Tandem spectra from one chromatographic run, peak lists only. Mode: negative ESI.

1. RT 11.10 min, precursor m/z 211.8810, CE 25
126.9032 : 1.00, 211.8806 : 0.22

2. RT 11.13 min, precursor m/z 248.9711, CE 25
112.9838 : 1.00, 180.9106 : 0.10, 248.9713 : 0.90

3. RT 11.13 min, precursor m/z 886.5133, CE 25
112.9835 : 0.07, 137.8184 : 0.04, 186.0925 : 0.05, 215.0597 : 0.05, 229.7598 : 0.06, 283.2644 : 0.07, 303.2310 : 1.00, 464.3125 : 0.19, 750.5400 : 0.68, 818.5225 : 0.06

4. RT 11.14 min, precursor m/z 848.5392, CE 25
96.9584 : 0.13, 99.0584 : 0.04, 110.9262 : 0.04, 184.1340 : 0.06, 259.2394 : 0.07, 297.2781 : 0.37, 303.2308 : 1.00, 494.3200 : 0.10, 523.5223 : 0.05, 780.5526 : 0.37

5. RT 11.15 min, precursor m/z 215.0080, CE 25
214.9582 : 0.01, 215.0079 : 1.00, 215.0469 : 0.01, 215.0566 : 0.01

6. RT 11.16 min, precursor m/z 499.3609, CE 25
97.0639 : 0.11, 125.0953 : 0.98, 126.9030 : 0.12, 132.9003 : 0.08, 158.9759 : 0.16, 174.9539 : 0.10, 187.0952 : 0.48, 221.1198 : 0.09, 226.9287 : 0.29, 226.9650 : 0.14, 243.1211 : 0.38, 255.2308 : 1.00, 261.1323 : 0.49, 294.8851 : 0.27, 457.9003 : 0.09, 499.3580 : 0.33

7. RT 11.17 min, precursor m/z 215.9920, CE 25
144.0072 : 0.02, 215.9918 : 1.00

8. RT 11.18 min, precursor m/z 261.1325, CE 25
125.0956 : 0.53, 126.9034 : 0.22, 144.8842 : 0.05, 187.0957 : 1.00, 214.9246 : 0.07, 261.1333 : 0.58

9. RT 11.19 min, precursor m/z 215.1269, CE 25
214.9587 : 0.01, 215.0078 : 1.00, 215.0464 : 0.01, 215.0569 : 0.01, 215.1253 : 0.01

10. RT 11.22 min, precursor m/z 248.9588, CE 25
112.9838 : 1.00, 136.9083 : 0.03, 180.9108 : 0.13

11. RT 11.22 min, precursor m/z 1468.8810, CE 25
87.0068 : 0.35, 227.2570 : 0.45, 227.2815 : 0.45, 306.0805 : 1.00, 351.6833 : 0.26, 408.9038 : 0.24, 555.4343 : 0.27, 1083.0044 : 0.20

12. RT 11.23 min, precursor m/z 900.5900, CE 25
76.8507 : 0.03, 98.2687 : 0.04, 110.9320 : 0.03, 112.9838 : 1.00, 301.5490 : 0.04, 874.4338 : 0.03

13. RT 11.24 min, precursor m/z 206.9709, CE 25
118.9912 : 0.15, 121.0279 : 0.05, 161.0436 : 0.05, 162.9810 : 1.00, 164.8938 : 0.04, 206.9709 : 0.46

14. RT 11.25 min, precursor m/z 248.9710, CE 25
112.9838 : 0.86, 180.9105 : 0.10, 248.9712 : 1.00

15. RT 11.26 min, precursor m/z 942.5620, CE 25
112.9839 : 1.00, 113.0249 : 0.10, 168.0472 : 0.11, 180.9718 : 0.08, 197.8345 : 0.09, 219.1000 : 0.08

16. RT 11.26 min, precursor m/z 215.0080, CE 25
214.9594 : 0.01, 214.9689 : 0.01, 215.0078 : 1.00, 215.0464 : 0.01, 215.0571 : 0.01

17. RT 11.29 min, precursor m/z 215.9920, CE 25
144.0070 : 0.02, 215.9913 : 1.00

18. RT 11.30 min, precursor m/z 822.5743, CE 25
168.0409 : 0.04, 229.7824 : 0.03, 281.2113 : 0.05, 281.2464 : 1.00, 283.2614 : 0.32, 508.3388 : 0.05, 772.5810 : 0.41

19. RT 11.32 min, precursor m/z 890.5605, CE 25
102.9551 : 1.00, 168.0421 : 0.05, 193.9006 : 0.05, 224.9441 : 0.05, 623.0182 : 0.06

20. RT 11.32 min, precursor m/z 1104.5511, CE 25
112.9444 : 0.05, 112.9839 : 1.00, 129.0086 : 0.05, 140.1837 : 0.04, 180.8969 : 0.08, 180.9707 : 0.27, 247.1688 : 0.05, 248.9573 : 0.25, 364.8344 : 0.06, 388.0623 : 0.06, 517.5931 : 0.05, 603.3416 : 0.06, 713.2406 : 0.06

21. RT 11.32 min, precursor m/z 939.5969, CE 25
111.9271 : 0.05, 112.9839 : 1.00, 180.9713 : 0.08, 224.0670 : 0.05, 743.5999 : 0.13, 757.9918 : 0.06, 844.1849 : 0.07

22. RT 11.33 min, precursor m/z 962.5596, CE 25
104.9520 : 0.06, 146.9591 : 0.32, 174.9543 : 1.00, 426.3539 : 0.04, 644.5801 : 0.04, 690.0812 : 0.04, 731.7330 : 0.04

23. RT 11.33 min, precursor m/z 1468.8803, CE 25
86.5808 : 0.39, 94.2436 : 0.32, 98.2723 : 0.36, 104.8180 : 0.35, 142.3627 : 0.29, 155.6278 : 0.33, 252.0057 : 0.33, 301.5517 : 1.00

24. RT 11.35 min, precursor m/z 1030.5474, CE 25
104.9531 : 0.05, 110.9411 : 0.05, 146.9596 : 0.19, 174.9542 : 1.00, 242.9399 : 0.09, 254.1131 : 0.05

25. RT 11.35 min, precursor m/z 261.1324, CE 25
125.0954 : 0.44, 126.9032 : 0.06, 144.8955 : 0.04, 187.0957 : 1.00, 214.9248 : 0.09, 261.1333 : 0.52

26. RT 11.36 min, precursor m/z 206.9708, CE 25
118.9912 : 0.17, 121.0277 : 0.04, 161.0435 : 0.03, 162.9810 : 1.00, 164.8933 : 0.04, 206.9707 : 0.45

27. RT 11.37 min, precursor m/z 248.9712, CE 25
112.9838 : 0.58, 180.9106 : 0.05, 248.9713 : 1.00

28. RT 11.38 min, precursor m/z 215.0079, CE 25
214.9589 : 0.01, 215.0079 : 1.00, 215.0470 : 0.01, 215.0565 : 0.01

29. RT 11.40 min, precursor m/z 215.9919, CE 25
144.0071 : 0.02, 215.9917 : 1.00

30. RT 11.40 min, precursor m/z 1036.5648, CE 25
110.9288 : 0.06, 112.9838 : 1.00, 141.9498 : 0.05, 180.9713 : 0.11, 248.9583 : 0.08, 252.1944 : 0.05, 678.0009 : 0.05

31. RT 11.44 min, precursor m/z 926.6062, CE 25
112.9838 : 1.00, 133.7875 : 0.04, 228.6704 : 0.06, 228.6933 : 0.07, 261.1205 : 0.05, 276.5135 : 0.07

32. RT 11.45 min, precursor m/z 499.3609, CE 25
125.0953 : 1.00, 144.9076 : 0.10, 158.9768 : 0.30, 168.0571 : 0.10, 174.9551 : 0.12, 187.0952 : 0.44, 226.9643 : 0.21, 243.1214 : 0.50, 255.2308 : 0.94, 261.1315 : 0.55, 294.8860 : 0.25, 397.7281 : 0.10, 499.3594 : 0.43

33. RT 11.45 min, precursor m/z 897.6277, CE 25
112.9838 : 1.00, 167.2017 : 0.05, 169.1871 : 0.05, 230.1924 : 0.07, 351.3482 : 0.05, 419.0606 : 0.05, 532.6132 : 0.05, 769.6190 : 0.15, 796.0195 : 0.05

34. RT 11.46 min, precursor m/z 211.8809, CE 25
126.9031 : 1.00, 211.8808 : 0.20

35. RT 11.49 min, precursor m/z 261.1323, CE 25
96.0787 : 0.04, 124.9461 : 0.06, 125.0955 : 0.43, 126.9032 : 0.16, 187.0955 : 1.00, 214.9257 : 0.08, 228.1144 : 0.04, 261.1326 : 0.43

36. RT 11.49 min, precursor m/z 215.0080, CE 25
214.9581 : 0.01, 215.0078 : 1.00, 215.1265 : 0.01

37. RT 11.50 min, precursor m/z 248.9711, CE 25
112.9838 : 0.79, 180.9104 : 0.09, 248.9712 : 1.00

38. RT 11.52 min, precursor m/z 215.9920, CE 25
144.0071 : 0.02, 215.9918 : 1.00

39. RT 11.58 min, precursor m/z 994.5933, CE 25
81.0014 : 0.08, 112.9839 : 1.00, 180.9718 : 0.10, 205.0006 : 0.09

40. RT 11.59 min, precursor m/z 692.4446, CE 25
126.9032 : 1.00, 226.8179 : 0.04

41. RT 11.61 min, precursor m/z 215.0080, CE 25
214.9589 : 0.01, 214.9690 : 0.01, 215.0079 : 1.00, 215.0468 : 0.01, 215.0563 : 0.01, 215.1266 : 0.01

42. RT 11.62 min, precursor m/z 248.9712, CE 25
112.9838 : 1.00, 180.9105 : 0.11, 248.9713 : 0.76

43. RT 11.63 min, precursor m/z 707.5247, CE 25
125.0296 : 0.67, 144.8934 : 0.75, 183.1222 : 0.72, 231.0200 : 0.92, 239.2674 : 0.67, 279.2317 : 1.00, 291.1684 : 0.81, 349.4054 : 0.70, 445.8542 : 0.77

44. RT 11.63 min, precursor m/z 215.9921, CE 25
144.0073 : 0.02, 215.9920 : 1.00

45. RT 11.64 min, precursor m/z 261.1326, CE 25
81.0865 : 0.04, 90.9316 : 0.04, 104.8663 : 0.04, 110.9386 : 0.06, 125.0952 : 0.49, 126.9030 : 0.22, 187.0957 : 1.00, 214.9243 : 0.07, 240.8721 : 0.04, 261.1331 : 0.53

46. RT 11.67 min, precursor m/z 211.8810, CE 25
126.9032 : 1.00, 211.8808 : 0.26

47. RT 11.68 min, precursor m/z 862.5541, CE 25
209.1159 : 0.04, 259.2417 : 0.07, 264.8154 : 0.04, 303.2308 : 1.00, 306.2417 : 0.04, 311.2921 : 0.38, 311.3233 : 0.04, 508.3378 : 0.08, 736.0299 : 0.05, 794.5646 : 0.52

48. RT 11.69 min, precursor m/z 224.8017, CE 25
85.0609 : 0.02, 89.0230 : 0.03, 126.9034 : 0.09, 207.0998 : 0.03, 212.7701 : 0.02, 224.8015 : 1.00

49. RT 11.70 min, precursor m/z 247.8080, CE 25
162.0174 : 0.05, 180.0317 : 0.11, 247.8079 : 1.00

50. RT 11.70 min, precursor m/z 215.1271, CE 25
214.9588 : 0.01, 215.0079 : 1.00, 215.0469 : 0.01, 215.0569 : 0.01

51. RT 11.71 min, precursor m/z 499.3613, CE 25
109.9111 : 0.08, 125.0953 : 0.96, 126.9034 : 0.10, 158.9770 : 0.27, 174.9544 : 0.08, 187.0955 : 0.44, 206.7767 : 0.08, 226.9637 : 0.22, 243.1222 : 0.38, 255.2308 : 1.00, 260.8541 : 0.08, 261.1323 : 0.40, 294.8854 : 0.25, 486.3355 : 0.08, 499.3627 : 0.40

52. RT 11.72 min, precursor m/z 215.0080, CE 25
214.9590 : 0.01, 215.0079 : 1.00, 215.0470 : 0.01, 215.0564 : 0.01, 215.1273 : 0.01

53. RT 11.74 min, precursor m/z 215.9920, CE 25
144.0073 : 0.02, 172.0029 : 0.01, 215.9918 : 1.00

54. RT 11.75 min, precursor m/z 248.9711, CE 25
112.9838 : 1.00, 136.9081 : 0.03, 180.9108 : 0.12, 248.9713 : 0.92

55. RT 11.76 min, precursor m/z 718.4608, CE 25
84.9608 : 0.05, 110.9336 : 0.04, 126.9031 : 1.00, 446.0129 : 0.05

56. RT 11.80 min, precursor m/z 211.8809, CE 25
126.9032 : 1.00, 211.8808 : 0.24

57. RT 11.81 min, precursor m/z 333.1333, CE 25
112.9838 : 0.21, 144.8997 : 0.03, 174.9545 : 0.04, 196.8828 : 0.15, 220.8804 : 0.06, 249.2123 : 0.03, 264.8729 : 0.04, 265.1132 : 0.04, 265.1460 : 1.00

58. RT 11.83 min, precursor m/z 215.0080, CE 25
215.0079 : 1.00, 215.0470 : 0.01, 215.0571 : 0.01

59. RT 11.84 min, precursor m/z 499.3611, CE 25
125.0953 : 1.00, 158.9760 : 0.36, 174.9537 : 0.08, 187.0954 : 0.45, 226.9284 : 0.22, 226.9635 : 0.23, 243.1218 : 0.40, 255.2312 : 0.82, 261.1313 : 0.48, 294.8859 : 0.35, 499.3605 : 0.37

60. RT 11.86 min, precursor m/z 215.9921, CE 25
144.0070 : 0.03, 215.9917 : 1.00

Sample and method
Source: Mus musculus
Mass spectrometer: Thermo Q Exactive Plus Orbitrap
Preparation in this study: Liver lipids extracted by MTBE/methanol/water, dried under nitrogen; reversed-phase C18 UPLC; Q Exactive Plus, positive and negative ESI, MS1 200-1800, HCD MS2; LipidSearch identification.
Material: liver
Genotype: LBP overexpression knock-in (LBP KI/KI)
Time: 16 weeks
Treatment: high-fat diet
Method: negative mode, reversed phase C18
Project: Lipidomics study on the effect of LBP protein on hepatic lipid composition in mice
